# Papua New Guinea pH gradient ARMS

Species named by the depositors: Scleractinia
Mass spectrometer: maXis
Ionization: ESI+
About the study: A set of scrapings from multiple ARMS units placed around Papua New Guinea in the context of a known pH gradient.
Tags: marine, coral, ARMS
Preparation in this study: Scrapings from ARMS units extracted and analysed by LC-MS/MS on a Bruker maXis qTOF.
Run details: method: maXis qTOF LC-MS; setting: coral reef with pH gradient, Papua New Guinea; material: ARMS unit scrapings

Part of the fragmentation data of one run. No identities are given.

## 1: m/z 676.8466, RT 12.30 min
[
- 158.9806; 206
- 200.9520; 341
- 226.9521; 602
- 265.9631; 289
- 294.9518; 178
- 336.9292; 999
- 362.9265; 489
- 367.0722; 181
- 379.9125; 163
- 394.2963; 194
- 401.9243; 446
- 401.9333; 237
- 401.9496; 320
- 404.9230; 203
- 407.9558; 172
- 430.9272; 194
- 447.9077; 172
- 451.9237; 203
- 469.9383; 191
- 472.9010; 277
- 566.8820; 240
- 613.5043; 160
]

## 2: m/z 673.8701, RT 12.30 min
[
- 158.9654; 316
- 200.9507; 862
- 226.9498; 999
- 255.1560; 149
- 265.9663; 512
- 265.9917; 202
- 266.9562; 158
- 276.0797; 158
- 302.9812; 202
- 336.9232; 267
- 362.9273; 146
- 379.9649; 161
- 394.3081; 180
- 401.9306; 251
- 404.9214; 289
- 405.1508; 171
- 409.8876; 168
- 430.9163; 202
- 430.9466; 214
- 437.1870; 177
- 488.8920; 161
- 576.8507; 146
]

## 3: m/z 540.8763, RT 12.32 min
[
- 69.0318; 89
- 129.9903; 235
- 135.0043; 425
- 158.9654; 297
- 159.9658; 91
- 180.1277; 85
- 197.9696; 95
- 200.0247; 97
- 200.9534; 999
- 200.9828; 150
- 226.9538; 184
- 228.9456; 97
- 265.9637; 119
- 270.9811; 152
- 271.0073; 97
- 300.3299; 119
- 334.2040; 91
- 336.9311; 125
- 362.9315; 99
- 403.0783; 81
- 464.2893; 103
- 539.2858; 87
]

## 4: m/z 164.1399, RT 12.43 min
[
- 91.0476; 59
- 95.0703; 93
- 105.0523; 93
- 107.0682; 103
- 108.0764; 67
- 120.0735; 159
- 121.0873; 96
- 133.0695; 179
- 133.0853; 67
- 134.0913; 472
- 135.0979; 999
- 135.8291; 39
- 136.1033; 71
- 137.1661; 30
- 147.0845; 83
- 148.0685; 89
- 148.1083; 255
- 149.1131; 243
- 164.1372; 285
]

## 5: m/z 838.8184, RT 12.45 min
[
- 158.9441; 205
- 173.0604; 49
- 223.7717; 50
- 226.9237; 877
- 284.0926; 53
- 294.9033; 251
- 362.8823; 915
- 363.8837; 157
- 366.8559; 52
- 430.8611; 999
- 431.0176; 55
- 431.8679; 145
- 432.8685; 55
- 469.8489; 50
- 498.8377; 304
- 499.8410; 69
- 566.8156; 268
- 634.7996; 80
- 702.7883; 120
- 767.3676; 67
- 768.3818; 68
- 770.7462; 78
]

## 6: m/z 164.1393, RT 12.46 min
[
- 93.0578; 178
- 117.0598; 175
- 120.0651; 274
- 122.0689; 131
- 134.0779; 922
- 135.0861; 999
- 136.0871; 357
- 136.1305; 110
- 146.0772; 247
- 147.0668; 256
- 148.1018; 152
- 149.1018; 315
- 150.1029; 404
- 162.1063; 140
]

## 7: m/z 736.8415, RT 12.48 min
[
- 158.9265; 171
- 226.9034; 999
- 227.8998; 149
- 228.9055; 140
- 229.9080; 116
- 268.8782; 156
- 270.9117; 158
- 294.8757; 119
- 295.8800; 119
- 362.8440; 705
- 379.8325; 154
- 401.8600; 125
- 430.8139; 720
- 447.7998; 145
- 466.1052; 123
- 466.9309; 127
- 498.7945; 360
- 499.8000; 121
- 566.7589; 301
- 567.7729; 121
- 634.7484; 318
- 702.7101; 134
]

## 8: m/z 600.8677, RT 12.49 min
[
- 153.0232; 67
- 158.9305; 201
- 200.9104; 71
- 226.9028; 999
- 227.9103; 64
- 242.8765; 84
- 244.9152; 76
- 294.8775; 386
- 299.9639; 68
- 319.0417; 65
- 328.8192; 62
- 329.1837; 64
- 362.8481; 578
- 366.8313; 65
- 430.8248; 493
- 434.7915; 64
- 467.0255; 67
- 473.1738; 67
- 498.7912; 147
- 558.4308; 258
- 559.4557; 128
- 566.7604; 159
]

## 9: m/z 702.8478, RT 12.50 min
[
- 56.9075; 12
- 158.9158; 109
- 160.9190; 11
- 226.8839; 999
- 227.8855; 39
- 228.8902; 12
- 229.8848; 12
- 254.7153; 13
- 294.8493; 116
- 362.8193; 209
- 363.8158; 43
- 369.1238; 14
- 379.8092; 12
- 427.1172; 13
- 430.7813; 102
- 431.7922; 12
- 434.7508; 12
- 449.2546; 13
- 498.7528; 29
- 502.7462; 13
- 566.7099; 16
- 566.7411; 12
]

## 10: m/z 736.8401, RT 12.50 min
[
- 158.9154; 372
- 226.8829; 999
- 228.8820; 59
- 235.0699; 61
- 312.9651; 59
- 362.8196; 137
- 363.8174; 80
- 419.0214; 58
- 430.7799; 504
- 469.7752; 64
- 498.7454; 248
- 500.9364; 58
- 530.7015; 60
- 531.7206; 67
- 531.9042; 58
- 566.7212; 276
- 573.6523; 57
- 613.4141; 66
- 634.6838; 129
- 694.6196; 58
- 702.1763; 61
- 703.6461; 81
]

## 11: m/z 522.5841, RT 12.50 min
[
- 134.9622; 396
- 158.9177; 603
- 200.8872; 405
- 226.1080; 566
- 226.8836; 999
- 228.8872; 377
- 252.8862; 292
- 270.2347; 613
- 272.9847; 349
- 291.0715; 566
- 297.0326; 471
- 301.0553; 292
- 309.0732; 396
- 319.0848; 452
- 346.8453; 349
- 348.9423; 254
- 433.0555; 254
- 456.8276; 518
- 477.3706; 528
- 512.7001; 452
- 517.4194; 330
- 519.8983; 302
]

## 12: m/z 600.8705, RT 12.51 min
[
- 141.1272; 83
- 153.0418; 99
- 158.9160; 438
- 226.8824; 999
- 227.8875; 82
- 228.8963; 83
- 243.8641; 79
- 259.8285; 93
- 294.8474; 170
- 326.8232; 136
- 336.8227; 183
- 362.8172; 473
- 363.8174; 95
- 364.8201; 80
- 420.7911; 96
- 430.7906; 438
- 431.7955; 170
- 437.0608; 77
- 498.7552; 316
- 502.7105; 93
- 567.7298; 75
- 597.0928; 74
]

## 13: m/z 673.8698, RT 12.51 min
[
- 136.0707; 130
- 158.9144; 274
- 200.8925; 555
- 201.8925; 128
- 226.8830; 999
- 242.8542; 172
- 243.8690; 128
- 253.0065; 128
- 264.8564; 137
- 265.8832; 611
- 268.8611; 163
- 329.1404; 128
- 336.8231; 286
- 378.7899; 132
- 401.8646; 142
- 404.7957; 130
- 430.7781; 137
- 446.7585; 125
- 450.0944; 151
- 456.7255; 130
- 466.0715; 151
- 584.7243; 125
]

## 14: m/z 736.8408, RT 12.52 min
[
- 129.9565; 83
- 158.9195; 89
- 159.9250; 85
- 203.1144; 87
- 226.8897; 999
- 227.8907; 138
- 294.8498; 144
- 349.0576; 103
- 355.1776; 92
- 362.8242; 784
- 401.8293; 85
- 430.7985; 211
- 447.7850; 105
- 498.7607; 254
- 531.3283; 83
- 566.7274; 302
- 569.7298; 89
- 634.6948; 160
- 635.7022; 156
- 695.6417; 83
- 703.7003; 101
- 735.3297; 92
]

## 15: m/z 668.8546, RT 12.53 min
[
- 136.0760; 76
- 158.9188; 216
- 188.9958; 76
- 226.8883; 999
- 227.8933; 79
- 256.0787; 76
- 270.8937; 74
- 294.8587; 181
- 359.3073; 83
- 362.8260; 422
- 394.9463; 113
- 430.7952; 305
- 469.8111; 76
- 488.7308; 76
- 498.7648; 122
- 499.7647; 143
- 566.7336; 211
- 566.7935; 77
- 567.7302; 98
- 572.1833; 74
- 621.1745; 98
- 634.7056; 110
]

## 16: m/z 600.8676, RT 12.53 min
[
- 158.9240; 225
- 226.8885; 999
- 227.8927; 103
- 228.8853; 53
- 242.8657; 52
- 294.8634; 163
- 327.9175; 65
- 329.1511; 54
- 350.1589; 60
- 362.8242; 664
- 363.8300; 85
- 387.0492; 61
- 430.7888; 707
- 430.8563; 75
- 431.7926; 63
- 498.7556; 164
- 499.7853; 80
- 558.1382; 72
- 558.4048; 134
- 559.4020; 82
- 566.7288; 200
- 598.7356; 55
]

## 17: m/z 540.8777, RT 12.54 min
[
- 129.9478; 250
- 134.9639; 139
- 158.9182; 301
- 174.9801; 167
- 200.8957; 999
- 226.8878; 253
- 230.8744; 192
- 242.8542; 116
- 243.8742; 180
- 268.8832; 124
- 269.0562; 119
- 270.9068; 190
- 277.0529; 109
- 311.8463; 126
- 312.8275; 119
- 327.9680; 129
- 426.3288; 131
- 537.0405; 142
- 537.4121; 152
- 537.4440; 129
- 538.4277; 202
- 539.0714; 121
]

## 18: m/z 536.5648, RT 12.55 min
[
- 129.9675; 999
- 158.9389; 265
- 158.9583; 213
- 159.9434; 250
- 193.0555; 322
- 197.9475; 250
- 207.1026; 270
- 221.9375; 286
- 226.9146; 500
- 227.9204; 224
- 237.1177; 307
- 265.9251; 245
- 266.9262; 281
- 284.9553; 281
- 298.8731; 390
- 304.9775; 286
- 306.0732; 276
- 318.0250; 203
- 331.0308; 312
- 331.2119; 213
- 498.2411; 416
- 534.5262; 203
]

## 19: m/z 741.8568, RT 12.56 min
[
- 129.9680; 166
- 145.0359; 185
- 200.9273; 209
- 226.9196; 999
- 227.9184; 154
- 242.8891; 182
- 243.9073; 191
- 265.9197; 645
- 284.9586; 185
- 286.9070; 164
- 294.8892; 166
- 333.8950; 342
- 336.8793; 233
- 362.8759; 730
- 378.8474; 179
- 404.8600; 730
- 430.8473; 454
- 433.1679; 593
- 447.8302; 336
- 472.8349; 200
- 474.8680; 154
- 515.8062; 157
]

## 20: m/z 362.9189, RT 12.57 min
[
- 90.9755; 303
- 158.9608; 999
- 217.0354; 187
- 226.9454; 645
- 227.9531; 102
- 230.0586; 375
- 232.0489; 273
- 235.1301; 102
- 240.0537; 157
- 241.0569; 187
- 246.1261; 102
- 303.0947; 123
- 335.1494; 150
- 345.2031; 191
- 361.0215; 147
- 361.2257; 177
]

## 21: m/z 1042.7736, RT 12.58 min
[
- 158.9592; 192
- 226.9487; 833
- 242.9216; 151
- 265.9557; 184
- 298.9856; 156
- 362.9181; 582
- 414.2645; 158
- 430.9085; 593
- 432.9085; 151
- 498.8924; 414
- 559.5212; 146
- 566.8817; 999
- 582.8503; 133
- 634.8623; 881
- 635.8603; 199
- 639.1226; 138
- 685.4480; 130
- 702.8510; 641
- 770.8347; 716
- 771.8271; 250
- 804.8476; 148
- 838.8041; 158
]

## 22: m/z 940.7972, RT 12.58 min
[
- 158.9586; 328
- 210.2375; 143
- 226.9470; 999
- 227.9501; 140
- 294.9405; 239
- 297.9335; 140
- 338.9603; 171
- 362.9192; 326
- 430.9020; 368
- 432.9074; 149
- 438.9544; 166
- 498.8858; 180
- 531.8615; 149
- 566.8951; 250
- 666.8721; 143
- 702.8486; 306
- 703.8627; 146
- 708.1884; 138
- 770.8282; 205
- 838.7811; 140
- 838.8267; 345
- 906.8223; 157
]

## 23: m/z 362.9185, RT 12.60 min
[
- 90.9875; 122
- 91.0023; 156
- 158.9191; 63
- 158.9810; 999
- 159.9848; 115
- 160.9991; 100
- 181.0959; 61
- 226.9759; 448
- 227.0522; 79
- 230.0947; 161
- 231.0862; 72
- 232.0670; 41
- 240.0814; 77
- 242.0721; 117
- 271.9409; 39
- 275.1603; 109
- 304.1990; 90
- 327.1776; 102
- 345.2740; 97
]

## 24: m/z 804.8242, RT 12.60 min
[
- 158.9792; 685
- 216.9487; 135
- 226.9780; 999
- 294.9737; 203
- 362.9676; 372
- 363.9599; 135
- 367.1984; 125
- 378.9540; 127
- 430.9627; 571
- 432.9774; 137
- 463.9178; 137
- 472.9466; 132
- 498.9515; 272
- 498.9978; 142
- 532.9550; 135
- 540.9568; 120
- 566.9585; 311
- 634.9512; 306
- 702.9349; 262
- 703.9122; 130
- 770.9165; 181
- 801.7032; 125
]

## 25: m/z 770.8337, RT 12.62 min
[
- 158.9929; 133
- 226.8352; 35
- 226.9931; 999
- 227.9991; 69
- 235.1763; 46
- 246.0016; 31
- 294.9933; 98
- 295.9991; 46
- 362.9938; 658
- 364.0008; 49
- 364.9969; 45
- 406.0011; 27
- 430.9937; 450
- 431.9967; 66
- 433.0067; 33
- 447.9767; 28
- 456.3184; 35
- 498.9958; 50
- 566.9994; 92
- 634.9910; 69
- 767.6171; 61
- 768.6005; 41
]

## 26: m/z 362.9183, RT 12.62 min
[
- 90.9935; 351
- 91.0167; 130
- 96.9378; 81
- 134.1205; 114
- 158.9934; 999
- 218.0986; 123
- 226.9937; 237
- 227.0661; 95
- 227.9998; 116
- 229.1282; 84
- 230.0970; 121
- 234.1020; 81
- 240.0874; 118
- 243.1038; 121
- 273.2032; 84
- 293.2684; 100
- 334.2239; 79
- 334.2494; 37
- 357.8500; 81
- 359.3878; 77
- 361.2618; 118
]

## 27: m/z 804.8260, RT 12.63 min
[
- 158.9939; 279
- 159.9944; 153
- 226.9924; 948
- 227.9967; 192
- 269.0051; 156
- 271.0362; 168
- 294.9968; 354
- 362.9887; 999
- 364.2870; 150
- 364.9940; 159
- 394.9600; 159
- 430.9908; 903
- 438.2647; 186
- 498.9847; 261
- 566.9933; 303
- 634.9965; 216
- 674.0040; 153
- 702.9980; 267
- 703.9623; 165
- 704.0234; 156
- 770.9805; 291
- 802.5972; 153
]

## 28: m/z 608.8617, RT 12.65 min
[
- 130.0138; 199
- 158.9959; 287
- 200.9912; 999
- 201.0293; 193
- 202.0069; 152
- 226.9956; 847
- 227.9931; 149
- 229.0040; 270
- 233.8882; 152
- 239.9973; 174
- 242.9716; 141
- 251.0464; 179
- 266.0245; 240
- 271.0356; 224
- 336.9930; 188
- 338.0004; 138
- 363.0232; 163
- 393.3793; 141
- 401.9949; 144
- 403.0107; 160
- 567.4849; 138
- 602.1714; 155
]

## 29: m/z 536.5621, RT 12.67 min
[
- 130.0140; 688
- 139.1004; 255
- 158.9926; 999
- 160.9974; 216
- 198.0190; 216
- 198.9945; 303
- 226.9964; 705
- 229.0074; 216
- 238.9966; 138
- 239.2798; 225
- 266.0159; 498
- 298.9738; 203
- 304.1766; 251
- 333.3551; 151
- 354.1476; 186
- 363.0046; 164
- 366.9745; 143
- 384.0952; 164
- 401.3111; 177
- 405.1560; 164
- 413.1275; 177
- 534.4263; 208
]

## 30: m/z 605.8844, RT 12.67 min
[
- 158.9942; 227
- 198.0089; 175
- 199.0198; 129
- 200.9914; 799
- 226.9955; 999
- 240.0177; 148
- 243.9875; 172
- 249.2085; 135
- 266.0121; 768
- 267.0369; 141
- 294.9957; 157
- 295.2350; 138
- 337.0077; 215
- 353.9790; 132
- 365.2264; 154
- 379.9940; 154
- 404.9824; 141
- 423.2951; 141
- 449.0020; 138
- 453.3651; 135
- 602.2946; 145
- 603.5442; 154
]

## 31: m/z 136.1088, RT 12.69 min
[
- 92.0706; 108
- 103.0751; 110
- 104.0819; 98
- 106.0853; 625
- 107.0894; 260
- 115.0777; 129
- 118.0107; 96
- 118.0866; 318
- 119.1012; 173
- 120.1031; 999
- 120.9894; 35
- 121.0726; 37
- 121.1137; 851
- 121.9876; 31
- 122.1142; 493
- 124.0473; 35
- 134.1229; 187
]

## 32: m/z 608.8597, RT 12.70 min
[
- 121.0091; 171
- 158.9971; 207
- 198.0133; 171
- 200.9930; 556
- 226.9935; 519
- 249.2090; 151
- 257.1262; 240
- 262.2033; 151
- 268.9957; 312
- 295.0107; 217
- 334.0065; 164
- 336.9949; 999
- 338.0089; 230
- 338.0967; 151
- 363.0003; 309
- 402.0150; 210
- 404.9946; 772
- 424.0088; 161
- 446.9807; 171
- 473.0618; 220
- 475.0379; 164
- 538.0178; 177
]

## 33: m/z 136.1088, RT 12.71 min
[
- 91.0707; 86
- 93.0858; 85
- 94.0876; 68
- 95.1020; 56
- 96.1004; 69
- 102.0372; 65
- 104.0699; 101
- 106.0858; 585
- 107.0844; 82
- 120.1066; 381
- 121.1129; 999
- 121.1445; 37
- 122.1153; 56
- 123.1116; 137
- 133.1148; 60
- 134.1221; 318
]

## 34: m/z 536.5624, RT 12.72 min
[
- 123.1182; 344
- 130.0126; 999
- 158.9962; 565
- 198.0126; 435
- 198.1117; 428
- 200.9881; 266
- 227.0006; 675
- 228.0003; 279
- 231.2123; 259
- 266.0156; 344
- 267.0281; 240
- 267.0671; 545
- 283.1797; 487
- 296.1842; 247
- 303.0471; 350
- 363.0097; 253
- 363.3246; 338
- 364.9920; 363
- 365.1099; 272
- 401.1969; 396
- 476.3759; 409
- 534.7320; 350
]

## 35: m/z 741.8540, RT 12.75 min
[
- 158.9995; 345
- 198.0197; 164
- 200.9901; 328
- 205.1750; 192
- 227.0000; 999
- 251.1744; 159
- 266.0144; 741
- 271.0999; 184
- 334.0150; 249
- 337.0023; 569
- 363.0012; 523
- 379.8222; 164
- 404.9978; 300
- 431.0070; 317
- 431.9965; 170
- 433.3245; 170
- 446.9738; 181
- 447.9987; 159
- 488.9835; 181
- 499.0102; 173
- 540.9985; 173
- 606.0112; 167
]

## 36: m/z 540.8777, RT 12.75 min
[
- 106.9755; 144
- 130.0102; 175
- 135.0294; 337
- 136.0290; 153
- 158.9960; 431
- 160.0048; 206
- 174.9724; 259
- 200.9933; 999
- 201.9971; 147
- 226.9976; 631
- 242.9714; 159
- 243.9870; 147
- 245.0328; 175
- 267.0190; 144
- 310.3186; 169
- 337.0082; 187
- 353.2286; 156
- 412.3695; 159
- 505.3952; 184
- 537.6643; 159
- 537.7036; 365
- 538.6887; 259
]

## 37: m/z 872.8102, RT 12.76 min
[
- 89.0674; 106
- 158.9940; 180
- 226.9975; 999
- 334.2339; 100
- 336.3076; 98
- 362.9983; 386
- 363.1210; 117
- 430.9977; 436
- 499.0026; 193
- 567.0124; 106
- 600.9954; 113
- 634.9931; 200
- 635.0070; 161
- 635.8431; 98
- 676.7273; 115
- 703.0108; 284
- 770.9948; 139
- 771.0107; 146
- 771.0320; 126
- 772.0253; 135
- 838.9854; 163
- 870.9652; 128
]

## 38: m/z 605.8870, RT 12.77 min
[
- 130.0147; 317
- 134.0424; 172
- 158.9949; 364
- 159.9925; 132
- 176.9741; 175
- 198.0164; 317
- 200.9947; 999
- 201.0537; 186
- 226.9977; 435
- 230.9681; 172
- 264.1810; 226
- 266.0173; 729
- 267.0173; 179
- 325.1950; 189
- 336.9876; 267
- 362.2492; 159
- 366.9828; 149
- 409.9769; 155
- 435.1327; 142
- 436.9532; 149
- 546.1676; 169
- 590.9276; 145
]

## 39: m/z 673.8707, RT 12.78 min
[
- 130.0119; 174
- 136.1393; 111
- 137.1437; 104
- 158.9958; 187
- 199.0019; 104
- 200.9938; 313
- 226.9972; 999
- 228.0106; 109
- 242.9754; 113
- 266.0173; 380
- 267.0208; 150
- 269.9975; 119
- 294.9945; 178
- 297.0016; 102
- 336.9945; 224
- 363.0069; 324
- 363.1520; 102
- 393.3619; 128
- 405.0030; 113
- 431.0112; 174
- 509.0684; 156
- 533.3872; 135
]

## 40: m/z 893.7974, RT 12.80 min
[
- 226.9974; 999
- 276.9823; 160
- 363.0079; 166
- 422.9673; 192
- 431.0052; 202
- 432.0048; 192
- 433.0003; 170
- 489.9805; 163
- 499.0015; 186
- 507.5068; 163
- 539.0101; 163
- 541.0082; 179
- 567.0051; 186
- 568.0366; 160
- 624.9772; 320
- 635.0160; 263
- 675.0416; 173
- 692.9657; 173
- 703.0104; 186
- 759.0120; 189
- 760.9818; 205
- 810.0405; 160
]

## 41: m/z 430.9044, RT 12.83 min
[
- 90.9968; 252
- 95.1106; 32
- 158.9653; 32
- 158.9977; 999
- 159.0381; 25
- 159.1309; 13
- 159.9999; 41
- 161.0018; 40
- 168.1487; 37
- 215.0109; 24
- 226.9996; 391
- 227.0656; 18
- 228.0031; 31
- 251.1731; 36
- 263.2547; 32
- 275.2568; 26
- 295.1499; 46
- 311.3701; 33
- 312.3648; 27
- 358.1676; 28
- 361.2707; 22
- 362.3269; 39
]

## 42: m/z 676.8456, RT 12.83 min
[
- 200.9913; 238
- 227.0017; 901
- 242.9840; 189
- 266.0156; 495
- 271.0244; 176
- 336.9960; 876
- 338.0040; 225
- 353.9648; 179
- 363.0036; 430
- 363.9989; 185
- 381.0012; 166
- 383.1294; 166
- 404.9977; 999
- 470.0143; 185
- 471.0344; 316
- 471.8944; 176
- 473.0032; 413
- 499.0160; 185
- 516.9868; 189
- 591.4535; 169
- 612.6140; 169
- 635.0388; 169
]

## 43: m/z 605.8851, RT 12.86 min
[
- 130.0149; 148
- 158.9981; 135
- 161.1488; 124
- 174.9740; 151
- 198.0165; 151
- 198.0523; 143
- 199.0002; 153
- 200.9958; 896
- 223.1421; 137
- 226.9985; 999
- 240.1030; 166
- 242.9767; 145
- 266.0198; 597
- 267.0212; 153
- 291.1903; 143
- 311.0195; 137
- 334.9900; 127
- 353.1570; 135
- 363.0058; 161
- 393.3700; 132
- 397.4109; 124
- 494.6557; 137
]

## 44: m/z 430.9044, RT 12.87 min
[
- 90.9961; 148
- 91.9960; 38
- 158.0161; 39
- 158.9978; 999
- 160.0077; 46
- 160.9967; 40
- 181.1225; 30
- 196.1441; 29
- 226.9997; 389
- 228.0032; 44
- 229.0018; 31
- 231.1094; 39
- 245.1975; 27
- 293.1675; 27
- 295.1509; 30
- 295.1817; 32
- 311.3537; 29
- 312.3610; 33
- 319.2563; 32
- 384.3434; 25
- 428.5065; 25
- 429.2979; 31
]

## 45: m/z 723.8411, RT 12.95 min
[
- 158.9973; 202
- 189.1799; 222
- 226.9990; 999
- 228.0068; 185
- 266.0203; 320
- 295.0114; 209
- 360.4032; 195
- 363.0025; 326
- 426.3101; 198
- 431.0138; 521
- 433.0162; 192
- 446.9924; 205
- 448.9977; 293
- 472.9935; 175
- 475.1283; 168
- 500.0109; 185
- 584.8727; 178
- 606.0240; 262
- 685.5801; 229
- 703.0125; 165
- 706.9888; 172
- 720.7090; 188
]

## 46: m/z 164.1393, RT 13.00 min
[
- 66.0294; 73
- 91.8904; 112
- 105.0923; 167
- 106.0884; 194
- 108.1109; 152
- 118.0895; 188
- 119.0873; 170
- 120.1050; 662
- 121.1087; 161
- 131.1141; 94
- 134.1239; 747
- 135.1315; 999
- 136.0968; 91
- 136.1356; 167
- 137.1391; 109
- 137.1601; 85
- 146.1276; 94
- 147.1206; 213
- 148.1412; 161
- 149.1474; 316
- 149.1920; 188
]

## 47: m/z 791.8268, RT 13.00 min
[
- 158.9924; 122
- 227.0003; 999
- 230.0197; 152
- 267.0247; 110
- 337.0023; 120
- 363.0023; 811
- 364.9979; 107
- 405.0036; 137
- 431.0078; 118
- 447.9977; 181
- 450.0233; 116
- 498.9985; 223
- 504.9812; 118
- 540.9988; 118
- 543.0057; 120
- 606.0354; 122
- 609.0072; 154
- 634.9916; 173
- 677.0187; 173
- 703.0203; 225
- 745.0134; 129
- 771.0208; 120
]

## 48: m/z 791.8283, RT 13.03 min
[
- 159.0002; 457
- 203.0737; 142
- 227.0010; 999
- 242.9713; 133
- 295.0040; 218
- 336.9934; 154
- 362.9999; 276
- 364.9886; 148
- 430.9973; 354
- 432.0150; 176
- 434.9739; 139
- 451.2804; 133
- 473.0026; 197
- 498.9982; 139
- 499.0965; 242
- 500.0174; 133
- 517.0003; 148
- 548.5272; 148
- 567.0113; 218
- 582.9938; 170
- 653.9925; 151
- 685.5305; 139
]

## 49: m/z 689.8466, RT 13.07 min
[
- 130.0135; 116
- 158.9940; 329
- 160.9967; 136
- 226.9956; 999
- 294.9955; 188
- 335.1222; 130
- 336.9928; 252
- 352.9623; 145
- 378.9772; 208
- 404.9921; 239
- 406.0015; 141
- 420.9728; 266
- 430.9973; 259
- 464.9595; 130
- 472.9918; 241
- 479.4702; 154
- 540.9944; 335
- 571.0072; 127
- 608.9910; 210
- 619.5348; 136
- 634.9914; 161
- 677.0009; 221
]

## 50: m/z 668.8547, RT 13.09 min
[
- 156.8534; 32
- 158.9946; 171
- 226.9951; 999
- 227.9988; 59
- 266.0045; 37
- 287.9692; 34
- 294.9948; 103
- 338.2322; 33
- 352.9655; 36
- 362.9962; 456
- 363.9900; 45
- 430.9944; 470
- 431.1986; 36
- 431.9993; 83
- 433.0042; 32
- 498.9955; 298
- 566.9958; 210
- 567.9863; 36
- 571.9562; 31
- 634.9904; 94
- 636.0117; 86
- 636.9907; 38
]

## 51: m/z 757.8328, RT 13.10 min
[
- 130.0152; 175
- 158.9918; 355
- 159.0723; 160
- 200.9969; 127
- 217.1421; 170
- 226.9948; 999
- 242.9742; 122
- 266.0110; 127
- 294.9931; 227
- 336.9861; 297
- 352.9615; 160
- 362.9956; 275
- 404.9940; 212
- 420.9731; 132
- 430.9928; 297
- 431.9967; 132
- 472.9907; 150
- 473.9938; 160
- 540.9913; 417
- 609.0003; 275
- 745.0004; 292
- 745.8043; 135
]

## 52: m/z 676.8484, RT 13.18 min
[
- 106.9699; 184
- 158.9953; 411
- 174.9703; 165
- 181.1221; 116
- 200.9889; 999
- 226.9924; 872
- 242.9731; 309
- 266.0149; 129
- 294.9902; 150
- 306.9512; 184
- 336.9889; 720
- 337.9907; 163
- 362.9901; 493
- 377.2583; 109
- 378.9679; 105
- 404.9947; 199
- 431.0030; 195
- 434.9816; 102
- 446.9805; 161
- 475.0036; 122
- 498.9996; 110
- 635.0079; 127
]

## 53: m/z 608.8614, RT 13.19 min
[
- 90.9898; 44
- 106.9691; 47
- 135.0343; 44
- 158.9939; 125
- 174.9664; 46
- 200.9901; 999
- 201.9957; 55
- 202.9995; 59
- 226.9933; 421
- 242.9678; 135
- 268.9962; 44
- 269.0661; 51
- 294.9889; 58
- 306.9557; 44
- 310.9844; 64
- 336.9901; 241
- 362.9922; 161
- 378.9854; 47
- 446.9763; 61
- 474.9689; 44
- 498.9958; 45
- 583.0250; 49
]

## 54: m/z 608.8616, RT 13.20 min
[
- 90.9933; 54
- 123.9588; 47
- 158.9978; 162
- 174.9767; 73
- 200.9932; 999
- 226.9958; 719
- 228.0050; 55
- 242.9742; 233
- 244.9778; 87
- 268.9993; 84
- 294.0536; 54
- 305.9782; 47
- 306.9592; 78
- 310.9771; 104
- 336.9967; 135
- 362.9953; 70
- 378.9892; 78
- 404.9970; 97
- 431.0042; 81
- 446.9819; 48
- 459.3616; 59
- 509.9142; 52
]

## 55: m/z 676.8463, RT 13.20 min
[
- 174.9877; 115
- 200.9957; 391
- 226.9968; 999
- 242.9721; 312
- 244.9714; 163
- 270.2706; 105
- 294.9988; 98
- 336.9963; 735
- 338.0009; 112
- 363.0040; 336
- 363.0763; 110
- 378.9774; 166
- 404.9955; 546
- 409.0051; 94
- 431.0035; 192
- 432.0016; 125
- 472.9954; 585
- 498.9961; 144
- 499.9984; 110
- 501.0226; 136
- 541.0021; 249
- 567.0103; 148
]

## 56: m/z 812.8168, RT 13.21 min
[
- 158.9964; 574
- 174.9745; 332
- 200.9933; 177
- 216.9539; 195
- 226.9969; 999
- 228.0061; 180
- 242.9739; 723
- 311.9959; 168
- 336.9940; 440
- 362.9993; 682
- 363.9992; 171
- 404.9999; 689
- 406.0008; 245
- 407.0463; 158
- 431.9920; 158
- 472.9950; 388
- 499.0024; 285
- 510.9330; 211
- 540.9943; 183
- 634.9956; 239
- 714.9913; 164
- 720.9967; 239
]

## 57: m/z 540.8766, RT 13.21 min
[
- 133.0091; 87
- 158.9961; 471
- 200.9936; 999
- 202.0022; 91
- 221.9784; 100
- 226.9985; 271
- 228.9960; 93
- 242.0344; 111
- 242.9758; 146
- 243.9957; 95
- 244.9760; 98
- 246.9895; 96
- 250.1086; 102
- 282.9350; 96
- 294.9964; 89
- 306.9573; 87
- 310.9930; 113
- 312.0000; 104
- 336.9894; 187
- 378.9771; 91
- 381.2810; 98
- 483.4478; 100
]

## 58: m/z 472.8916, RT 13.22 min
[
- 106.9709; 252
- 131.1425; 132
- 135.0276; 157
- 159.0006; 619
- 174.9719; 239
- 175.9897; 173
- 194.9862; 161
- 200.9934; 999
- 203.0871; 219
- 220.9831; 124
- 226.9988; 619
- 239.0065; 169
- 242.9745; 78
- 263.9533; 140
- 273.9512; 145
- 306.9678; 165
- 314.9137; 169
- 347.1193; 95
- 360.9531; 186
- 378.9953; 136
- 470.4596; 145
]

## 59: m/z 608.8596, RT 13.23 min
[
- 159.0001; 354
- 174.9820; 99
- 200.9962; 999
- 216.9725; 82
- 226.9988; 300
- 242.9783; 160
- 246.9976; 99
- 288.9865; 160
- 306.9649; 85
- 315.2622; 84
- 337.0016; 297
- 360.9724; 104
- 362.9884; 101
- 408.9594; 79
- 431.0052; 114
- 440.9847; 116
- 447.0144; 85
- 447.9912; 81
- 450.9916; 85
- 539.4186; 85
- 572.9399; 81
- 575.1670; 88
]

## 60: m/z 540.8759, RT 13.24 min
[
- 90.9950; 111
- 106.9709; 166
- 135.0323; 112
- 159.0009; 175
- 181.0001; 103
- 200.9962; 999
- 201.0395; 96
- 202.0059; 87
- 220.9853; 88
- 227.0008; 448
- 268.9519; 83
- 288.9857; 144
- 304.9714; 83
- 308.9807; 92
- 310.9977; 96
- 360.9823; 94
- 378.9993; 107
- 381.2297; 109
- 421.2956; 112
- 432.0136; 90
- 504.5800; 90
- 524.9413; 87
]
